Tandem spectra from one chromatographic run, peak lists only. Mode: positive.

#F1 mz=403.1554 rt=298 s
# M/Z;Abund %
101.061;33.9
105.030;64.5
111.046;37.1
127.005;45.2
129.054;58.1
137.092;33.9
163.074;100.0
165.088;30.7
166.078;37.1
171.137;58.1
179.098;32.3
185.113;43.5
195.118;35.5
201.112;72.6
203.143;33.9
211.131;56.5
260.147;35.5
267.078;32.3
272.134;33.9
281.152;53.2
285.066;37.1
287.205;38.7
291.187;33.9
300.058;30.7
318.872;37.1
330.244;40.3
350.254;38.7
362.114;30.7
362.205;35.5
365.140;35.5
365.261;37.1
384.714;41.9
385.203;24.2
399.997;40.3
401.223;40.3

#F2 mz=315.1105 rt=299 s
# M/Z;Abund %
105.032;29.9
121.100;3.8
136.074;4.0
137.057;3.4
139.071;3.1
149.058;100.0
150.060;11.3
151.058;5.9
167.139;5.6
177.088;9.0
182.115;3.7
193.992;3.1
219.215;3.1
221.143;3.7
227.138;3.1
243.110;3.4
263.238;4.7
266.993;3.1
271.096;3.2
274.183;3.5
279.195;3.4
280.261;5.3
286.127;4.9
290.113;3.2
296.032;3.2
298.276;3.1
313.160;14.3
313.224;3.5

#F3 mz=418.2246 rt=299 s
# M/Z;Abund %
101.059;5.1
103.057;5.3
105.029;4.9
111.042;8.9
129.051;8.0
144.079;5.8
171.098;5.8
171.135;4.9
172.114;4.7
175.074;5.3
177.974;5.3
179.056;5.8
183.098;6.2
201.112;37.7
202.111;6.4
205.127;4.9
215.147;5.8
217.081;4.9
223.108;4.9
227.195;4.9
233.128;4.7
239.100;6.2
251.114;5.5
255.155;6.9
264.116;5.1
269.226;5.3
278.140;4.7
283.025;4.9
329.160;16.6
329.200;4.9
330.158;7.1
360.157;4.9
401.213;100.0
401.261;8.2
402.218;23.1
403.230;10.9

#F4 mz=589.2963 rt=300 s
# M/Z;Abund %
107.084;10.2
121.106;4.1
125.093;13.5
126.094;6.3
139.072;6.0
153.090;5.7
171.099;8.5
178.984;4.1
213.110;39.8
214.109;5.2
227.126;59.2
228.127;8.2
231.115;7.7
245.142;6.5
246.157;4.6
261.105;7.2
267.154;5.2
383.205;61.4
384.209;18.0
397.217;38.4
398.223;14.6
401.214;100.0
402.219;30.7
403.216;7.6
415.229;63.9
416.230;9.1
486.742;4.4
535.289;17.6
536.292;5.8
553.297;65.8
554.303;38.1
555.303;6.3
571.309;62.4
572.318;22.2
573.301;6.9
587.357;4.4

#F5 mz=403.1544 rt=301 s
# M/Z;Abund %
105.030;42.3
111.037;29.5
123.077;35.9
157.084;33.3
163.072;100.0
171.130;24.4
183.101;29.5
200.121;25.6
202.066;25.6
202.154;26.9
233.079;24.4
242.173;32.1
247.088;24.4
258.252;25.6
259.199;25.6
289.142;24.4
291.211;24.4
292.026;30.8
305.173;29.5
314.137;21.8
319.128;29.5
326.098;25.6
337.097;34.6
346.306;32.1
367.268;30.8
384.312;24.4
392.190;26.9
400.235;24.4
401.217;23.1
401.244;20.5

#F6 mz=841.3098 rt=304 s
# M/Z;Abund %
91.051;57.5
101.059;60.0
107.086;75.0
111.079;65.0
115.053;90.1
131.084;70.0
134.101;87.5
135.081;62.5
149.059;62.5
153.130;57.5
184.084;67.5
193.102;67.5
199.104;57.5
207.114;57.5
208.116;57.5
210.139;90.1
211.117;65.0
213.123;60.0
215.068;62.5
217.117;62.5
223.096;60.0
235.151;60.0
237.075;60.0
238.133;62.5
261.153;87.5
298.057;62.5
323.079;67.5
340.188;100.0
361.172;82.5
421.194;82.5
450.860;62.5
478.539;60.0
484.284;60.0
798.386;62.5
823.467;67.5
839.536;70.0

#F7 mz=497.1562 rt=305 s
# M/Z;Abund %
121.104;80.0
125.094;65.7
128.069;62.9
147.077;77.1
159.084;68.6
163.149;60.0
165.091;77.1
177.087;80.0
183.133;71.4
185.097;57.1
197.139;57.1
202.106;60.0
233.082;57.1
241.102;60.0
255.137;71.4
259.090;65.7
261.107;100.0
262.143;60.0
263.099;65.7
283.176;57.1
285.282;74.3
301.106;57.1
305.176;57.1
309.058;91.5
321.105;65.7
327.176;60.0
336.214;62.9
341.197;65.7
381.231;60.0
395.192;71.4
438.272;77.1
441.478;65.7
445.309;65.7
478.213;62.9
479.327;62.9
495.261;60.0

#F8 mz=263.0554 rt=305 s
# M/Z;Abund %
133.060;10.5
151.046;10.5
169.122;7.4
171.104;9.7
176.080;8.2
186.083;8.9
192.875;8.2
199.104;7.8
211.118;8.9
230.078;9.3
244.134;7.8
245.179;8.6
251.035;7.4
261.108;100.0

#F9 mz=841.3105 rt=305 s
# M/Z;Abund %
93.071;66.7
105.069;100.0
115.055;53.8
117.068;56.4
119.089;69.2
129.079;56.4
131.080;53.8
143.085;69.2
155.995;66.7
157.102;56.4
168.100;53.8
177.018;56.4
178.070;59.0
194.100;66.7
201.132;59.0
233.127;64.1
250.163;56.4
261.161;61.5
280.179;79.5
286.158;74.4
301.095;61.5
325.069;64.1
330.851;74.4
339.193;59.0
425.222;61.5
460.912;79.5
467.268;59.0
481.222;74.4
502.251;56.4
541.234;94.8
601.252;74.4
661.287;56.4
808.242;59.0
837.392;82.0
839.376;71.8
839.472;82.0

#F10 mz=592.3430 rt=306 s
# M/Z;Abund %
107.083;8.9
109.096;8.9
125.094;28.2
133.062;9.3
133.099;9.3
153.086;8.6
173.094;12.9
189.113;14.6
210.054;9.6
227.125;67.5
228.130;12.5
245.137;51.1
287.080;9.6
367.247;11.4
369.225;36.4
370.234;12.9
387.234;100.0
388.240;36.8
397.218;14.6
399.228;11.1
401.214;9.3
415.231;29.6
416.232;32.5
429.282;10.0
455.255;14.6
537.345;12.5
539.318;43.6
540.314;9.6
541.328;15.0
557.330;49.3
558.331;19.6
559.340;10.4
575.345;27.5
576.348;13.9
589.315;14.3
589.368;11.1

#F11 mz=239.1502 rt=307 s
# M/Z;Abund %
95.083;6.4
105.031;40.6
105.069;6.2
106.033;7.6
115.073;6.2
121.106;6.4
123.079;6.2
124.118;7.6
126.994;5.9
131.084;5.6
144.117;5.3
150.041;6.4
150.058;6.4
153.027;5.3
159.059;5.6
159.116;7.0
163.073;100.0
164.077;17.9
167.119;5.3
171.057;5.6
180.081;5.9
186.045;6.4
191.002;7.3
194.993;5.3
199.128;7.3
200.064;7.8
201.132;5.9
203.076;6.7
211.020;5.9
213.915;6.4
219.011;5.9
219.208;5.3
223.081;5.3
237.210;6.7

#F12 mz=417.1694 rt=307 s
# M/Z;Abund %
91.058;53.9
101.059;40.4
105.031;42.3
108.047;59.6
119.087;38.5
127.119;42.3
133.104;53.9
149.088;42.3
161.132;50.0
177.050;44.3
177.095;42.3
179.098;42.3
189.157;46.1
191.104;38.5
221.081;50.0
227.126;63.5
228.131;42.3
245.139;46.1
255.071;38.5
255.158;40.4
261.110;38.5
261.943;40.4
284.167;46.1
307.142;53.9
308.167;50.0
309.145;48.1
313.023;50.0
320.123;38.5
321.148;55.8
335.223;40.4
380.320;46.1
382.214;48.1
393.198;55.8
398.328;50.0
415.164;76.9
415.232;100.0

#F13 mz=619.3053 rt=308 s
# M/Z;Abund %
101.059;21.4
111.043;46.3
126.092;4.7
129.052;21.0
177.058;4.3
179.106;4.5
201.110;100.0
202.112;8.6
222.090;4.5
273.166;51.4
274.173;12.0
291.181;15.0
301.171;7.1
309.162;7.3
365.134;6.0
382.257;4.9
397.216;6.6
401.213;81.1
402.218;37.0
403.220;8.1
411.230;4.5
429.239;9.2
473.273;39.4
473.711;4.7
474.269;12.2
491.287;6.9
529.262;16.9
530.274;11.8
533.359;4.5
581.344;4.7
599.329;8.4
601.320;81.6
602.323;39.6
603.324;12.4
617.309;4.5
617.365;6.0

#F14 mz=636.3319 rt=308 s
# M/Z;Abund %
95.084;5.2
101.058;14.2
111.042;34.3
129.053;10.0
177.115;5.4
201.109;50.5
202.116;15.6
273.171;24.9
291.178;16.4
319.302;10.6
331.162;5.0
337.099;17.4
337.237;7.4
338.105;15.6
345.256;5.0
399.190;5.8
401.213;51.9
402.222;8.6
419.217;4.8
429.249;6.2
437.722;6.0
473.266;16.2
491.275;7.0
529.258;15.2
583.351;5.0
599.346;5.0
600.326;5.0
601.318;100.0
602.323;34.5
603.325;12.2
619.325;30.2
620.334;7.6
621.341;6.6
633.359;8.6
634.320;6.4
634.385;5.4

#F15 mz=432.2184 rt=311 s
# M/Z;Abund %
98.975;8.2
105.070;7.8
107.084;14.2
109.102;13.4
119.084;100.0
120.086;34.7
128.069;9.0
129.053;22.8
135.078;62.7
143.084;7.5
145.102;9.3
171.023;7.5
187.033;8.2
209.137;7.8
228.095;9.7
231.071;7.5
232.077;8.6
235.114;7.8
245.154;8.6
259.125;9.3
273.188;7.5
275.045;8.6
275.272;7.5
281.137;22.4
301.092;9.3
321.654;8.6
343.173;7.8
362.152;9.3
389.199;8.2
396.220;8.2
401.217;22.4
413.250;8.2
415.206;54.8
416.208;25.0
421.177;8.6
429.172;8.2

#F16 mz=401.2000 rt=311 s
# M/Z;Abund %
101.059;13.8
111.043;32.5
129.052;12.2
183.099;13.0
201.110;100.0
202.113;15.6
255.157;20.5
273.168;46.7
274.171;6.0

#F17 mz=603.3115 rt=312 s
# M/Z;Abund %
97.099;7.4
107.084;11.6
109.099;5.0
125.094;14.2
153.088;10.4
157.084;5.0
171.098;10.8
183.133;3.2
189.113;5.7
205.078;3.1
227.125;46.6
228.129;13.4
245.135;5.7
261.106;6.1
287.083;3.1
288.074;3.8
309.152;3.1
341.200;3.1
352.998;3.1
365.131;9.7
365.181;3.6
379.208;4.7
397.220;43.0
398.220;9.9
399.219;6.1
401.216;3.6
415.230;100.0
416.231;23.0
459.291;3.4
549.299;9.8
567.317;33.1
568.316;18.3
569.322;8.5
585.264;3.3
585.325;34.7
586.330;19.3

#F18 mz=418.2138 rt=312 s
# M/Z;Abund %
111.043;5.2
201.109;5.0
273.166;3.1
401.215;100.0
402.217;15.8
403.215;4.0

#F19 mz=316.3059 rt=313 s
# M/Z;Abund %
105.031;32.6
106.084;15.7
106.109;4.7
121.099;5.4
127.113;4.9
149.057;100.0
150.062;18.3
151.063;7.5
176.981;4.4
177.089;22.5
178.093;3.7
179.000;4.7
193.118;4.9
197.011;4.4
206.025;6.8
210.108;4.7
226.120;5.2
229.089;4.7
237.121;5.6
245.067;5.4
245.138;4.9
261.225;5.6
262.210;5.2
268.259;4.4
268.965;5.2
269.262;5.4
281.178;5.2
281.238;4.7
297.206;3.0
298.311;4.9
298.692;6.1
299.115;5.2
314.160;5.6

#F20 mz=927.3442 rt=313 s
# M/Z;Abund %
104.069;8.2
117.070;8.5
131.086;8.5
180.089;8.5
205.041;8.5
215.985;8.5
230.120;9.5
245.128;11.2
247.149;12.2
251.141;10.9
259.934;12.2
268.014;9.2
269.063;11.9
278.199;8.8
305.187;10.9
339.934;13.6
373.238;8.8
417.182;9.5
433.949;10.2
434.944;11.2
447.207;12.2
507.232;11.6
508.232;10.9
676.984;13.9
677.970;22.8
678.981;17.3
747.307;10.2
790.999;22.8
807.134;9.2
847.718;10.9
922.015;10.5
923.011;100.0
924.014;40.5
924.410;9.2
924.456;9.9
925.005;16.7

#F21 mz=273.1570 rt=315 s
# M/Z;Abund %
99.043;7.0
101.059;26.1
111.042;91.8
112.046;15.1
117.065;7.3
129.053;73.9
130.054;4.2
137.096;8.1
145.117;5.0
146.124;5.6
147.062;10.9
165.092;9.2
183.099;44.5
184.100;7.0
190.121;7.0
201.110;100.0
202.111;15.7
203.110;7.3
212.125;6.2
230.008;5.9

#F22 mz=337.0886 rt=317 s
# M/Z;Abund %
151.092;5.3
155.102;5.0
178.120;4.8
179.000;5.3
197.103;5.3
200.999;5.5
205.124;5.5
211.133;5.3
217.076;4.8
245.117;4.8
255.106;6.7
277.204;4.8
295.191;4.8
297.065;3.6
297.110;5.0
303.186;5.8
310.104;5.3
315.152;5.3
317.099;4.6
317.220;4.6
320.187;4.1
328.198;7.5
335.048;5.3
335.114;4.8
335.179;6.2
335.217;100.0

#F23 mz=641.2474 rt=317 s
# M/Z;Abund %
91.051;45.7
93.070;58.7
105.070;87.0
112.085;63.0
115.070;47.8
119.082;54.3
121.100;56.5
128.062;52.2
133.097;56.5
149.100;50.0
157.100;47.8
160.096;47.8
165.049;47.8
173.112;50.0
205.116;50.0
253.141;52.2
282.066;47.8
283.147;54.3
331.187;52.2
337.103;71.7
367.247;50.0
402.203;47.8
412.237;52.2
441.245;47.8
449.190;52.2
482.160;47.8
509.273;52.2
522.247;54.3
540.542;63.0
540.722;50.0
561.281;50.0
577.346;50.0
582.747;47.8
617.143;50.0
637.324;60.9
639.338;100.0

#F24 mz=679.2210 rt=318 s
# M/Z;Abund %
103.055;3.3
116.077;3.1
124.078;3.4
133.968;3.5
239.137;3.3
273.103;3.3
337.102;48.3
338.102;11.1
353.262;3.7
365.134;100.0
366.136;21.9
367.136;7.1
381.119;3.1
413.291;3.0
424.137;3.0
449.860;3.3
677.260;4.1
677.396;3.0

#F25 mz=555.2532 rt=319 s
# M/Z;Abund %
95.084;83.0
105.031;40.4
111.045;55.3
113.129;51.1
131.088;46.8
151.107;48.9
163.072;44.7
177.126;59.5
186.104;46.8
199.121;48.9
204.103;61.7
211.075;46.8
211.139;51.1
225.063;53.2
230.141;40.4
231.177;55.3
232.124;48.9
245.137;46.8
273.167;61.7
286.121;48.9
319.160;51.1
335.224;53.2
336.188;48.9
337.097;42.5
338.032;48.9
354.183;48.9
387.237;65.9
397.214;44.7
421.256;44.7
455.066;42.5
498.826;59.5
518.292;46.8
521.343;46.8
529.006;100.0
535.289;48.9
537.344;70.2

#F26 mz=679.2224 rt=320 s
# M/Z;Abund %
191.106;3.1
241.167;3.1
337.103;38.4
337.224;3.1
337.275;3.2
338.103;7.6
365.132;100.0
366.136;21.4
367.141;4.3
367.171;3.2
677.350;5.7
677.407;3.6

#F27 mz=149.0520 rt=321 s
# M/Z;Abund %
105.032;100.0
106.036;10.0
147.116;3.7

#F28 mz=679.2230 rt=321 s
# M/Z;Abund %
337.103;62.6
338.107;8.6
339.108;4.1
365.133;100.0
366.136;20.6
367.140;3.1

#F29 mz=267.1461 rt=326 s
# M/Z;Abund %
91.055;6.8
105.032;42.7
124.047;5.4
127.146;5.9
137.094;6.2
143.102;7.6
144.934;5.9
149.058;100.0
149.095;11.0
150.062;31.6
151.004;5.4
151.111;6.5
155.105;8.2
160.988;6.5
171.098;5.6
173.130;6.5
177.084;5.6
177.135;5.4
196.122;8.5
197.010;5.6
198.067;7.9
203.079;5.6
238.129;5.4
249.039;7.3
249.145;5.9
251.198;8.2
258.131;5.4
265.136;5.1
265.176;4.8
265.216;4.0

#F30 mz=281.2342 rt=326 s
# M/Z;Abund %
93.031;7.4
104.931;8.4
105.031;19.8
105.068;11.4
107.086;9.4
109.068;8.7
109.100;8.4
111.081;7.7
135.112;7.4
137.096;14.8
137.134;9.1
141.093;8.7
141.129;10.4
147.114;14.1
149.058;100.0
149.132;14.4
155.142;15.4
160.119;7.4
163.111;8.4
165.123;8.7
169.157;8.1
177.161;8.1
179.175;8.4
181.120;11.4
189.164;10.7
193.007;8.1
209.147;8.4
243.209;9.1
245.226;21.5
246.224;8.1
256.049;7.7
263.230;19.1
279.118;8.1
279.148;10.4
279.180;9.7
279.227;13.8

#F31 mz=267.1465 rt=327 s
# M/Z;Abund %
95.086;3.9
105.031;37.2
106.031;3.4
106.963;3.2
111.131;3.2
130.036;3.2
145.114;3.2
149.020;3.5
149.058;100.0
150.063;6.9
151.063;4.0
153.083;3.4
155.000;4.4
167.063;3.5
173.120;3.2
187.030;3.9
205.013;3.4
208.133;3.5
213.134;3.4
215.025;3.4
216.043;3.2
225.150;3.7
227.099;3.5
247.119;4.2
248.070;4.4
249.048;4.9
249.139;3.4
258.109;3.5
264.161;3.4
265.104;3.9
265.136;3.2
265.176;4.0

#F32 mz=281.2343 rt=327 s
# M/Z;Abund %
95.084;6.9
97.064;7.2
99.044;10.0
105.031;29.2
105.068;8.9
107.084;6.9
110.101;6.5
111.075;6.5
113.095;6.9
135.114;8.9
138.132;7.6
139.108;8.6
141.087;7.6
147.111;7.9
149.025;8.2
149.058;100.0
149.133;6.5
151.108;13.1
151.148;6.9
161.129;6.5
163.147;7.6
165.131;6.5
167.137;7.2
175.147;13.7
179.140;9.3
193.161;9.6
197.156;9.3
209.054;7.6
210.080;7.2
224.127;8.9
239.011;8.6
245.223;13.1
260.157;6.9
263.177;7.6
263.228;7.9
271.069;7.9

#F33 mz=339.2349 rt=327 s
# M/Z;Abund %
337.104;100.0

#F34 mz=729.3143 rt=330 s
# M/Z;Abund %
107.081;29.5
145.099;33.3
146.088;29.5
147.113;33.3
164.944;26.9
191.112;30.8
200.098;33.3
221.114;28.2
247.085;33.3
255.150;26.9
257.065;32.1
268.174;37.2
276.160;30.8
278.060;26.9
299.122;26.9
320.073;33.3
337.102;67.9
343.102;26.9
347.138;29.5
365.174;64.1
365.666;26.9
391.253;33.3
392.095;29.5
403.116;30.8
412.232;28.2
419.176;29.5
424.292;30.8
542.554;26.9
557.211;28.2
558.742;38.5
602.951;30.8
662.640;28.2
679.378;28.2
713.442;29.5
727.315;100.0
727.374;29.5

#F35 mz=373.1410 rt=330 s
# M/Z;Abund %
101.058;10.4
111.047;6.7
111.078;5.7
112.049;7.3
133.083;5.7
147.082;5.2
149.007;5.2
149.059;10.1
153.120;5.4
167.130;5.4
174.992;7.5
201.111;10.6
204.976;6.0
207.031;6.5
211.072;5.7
232.036;5.2
235.996;6.2
241.047;6.5
243.034;5.4
249.230;6.5
254.030;5.4
256.103;6.7
273.045;13.0
273.163;8.0
274.043;10.4
274.167;11.7
317.942;5.4
331.158;6.2
335.048;6.2
337.127;11.1
337.681;5.4
338.123;6.5
344.097;9.6
349.031;6.2
357.162;7.3
371.240;100.0

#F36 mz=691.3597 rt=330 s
# M/Z;Abund %
101.059;15.2
111.042;36.2
112.044;4.8
127.072;5.2
129.053;21.6
147.060;8.7
155.103;8.3
183.096;6.5
201.109;40.6
201.163;5.2
202.114;10.0
203.107;4.6
208.022;6.2
263.167;4.6
273.167;100.0
274.171;28.3
291.174;7.7
365.142;10.6
401.215;50.9
402.215;9.4
403.213;7.9
411.238;5.6
433.226;5.0
473.270;65.9
474.275;18.7
475.276;6.4
489.179;6.4
491.287;5.0
558.771;5.4
601.322;72.1
602.320;28.5
671.437;6.0
673.377;62.6
674.380;33.9
675.381;11.6
689.373;6.7

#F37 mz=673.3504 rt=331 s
# M/Z;Abund %
101.057;25.0
105.034;50.0
111.042;60.2
129.050;27.3
147.043;29.5
149.058;29.5
155.080;26.1
159.119;44.3
161.116;28.4
163.072;70.5
171.101;28.4
177.083;29.5
185.094;26.1
201.113;27.3
203.107;28.4
208.087;27.3
209.110;28.4
217.070;25.0
224.138;26.1
231.056;27.3
273.165;100.0
304.680;35.2
305.166;31.8
315.116;26.1
321.205;50.0
343.149;33.0
344.149;33.0
365.135;34.1
383.202;40.9
464.166;31.8
528.234;26.1
574.659;30.7
582.271;31.8
601.320;27.3
618.235;26.1
671.381;28.4

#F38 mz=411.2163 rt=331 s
# M/Z;Abund %
105.030;18.4
116.051;17.5
123.068;17.5
123.116;21.1
133.062;21.1
135.077;17.5
142.076;17.5
147.113;18.4
151.109;18.4
157.095;19.3
159.114;18.4
177.090;100.0
178.092;17.5
187.068;21.1
191.108;19.3
201.106;40.3
215.185;17.5
217.085;17.5
241.158;18.4
248.089;18.4
271.171;19.3
273.024;18.4
273.170;36.8
291.225;20.2
299.252;21.9
307.117;18.4
308.090;21.9
341.223;21.9
348.114;20.2
365.200;25.4
373.238;19.3
377.182;18.4
378.198;18.4
405.743;19.3
409.212;24.6
409.307;20.2

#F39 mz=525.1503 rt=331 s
# M/Z;Abund %
105.034;57.4
137.076;51.1
143.104;91.5
151.063;57.4
158.002;46.8
168.996;48.9
171.104;44.7
177.092;44.7
179.064;55.3
179.085;57.4
194.915;51.1
199.126;59.6
233.146;59.6
261.181;53.2
272.154;46.8
275.167;44.7
318.209;51.1
325.262;51.1
330.171;57.4
331.187;63.8
333.097;46.8
337.103;46.8
363.174;48.9
367.167;53.2
426.199;46.8
469.335;57.4
472.327;53.2
473.362;63.8
475.342;53.2
483.318;44.7
491.332;74.4
507.368;57.4
512.564;53.2
517.281;78.7
523.295;95.7
523.312;100.0

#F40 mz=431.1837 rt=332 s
# M/Z;Abund %
107.049;56.1
108.088;51.2
110.069;58.5
111.080;58.5
119.084;100.0
149.060;51.2
155.099;56.1
223.132;46.3
227.120;46.3
232.121;53.7
236.210;51.2
237.222;46.3
264.155;56.1
269.031;48.8
272.157;48.8
273.191;46.3
284.009;51.2
289.172;48.8
303.065;48.8
341.127;46.3
358.168;48.8
391.147;48.8
393.348;46.3
405.103;46.3
419.718;63.4
429.248;61.0

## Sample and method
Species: Homo sapiens
MS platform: maXis
Preparation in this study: Skin swab extracts analysed by LC-MS/MS on a Bruker maXis qTOF; reference samples (standards, microbial cultures) run in the same way.
Sample: material: skin swab
Project: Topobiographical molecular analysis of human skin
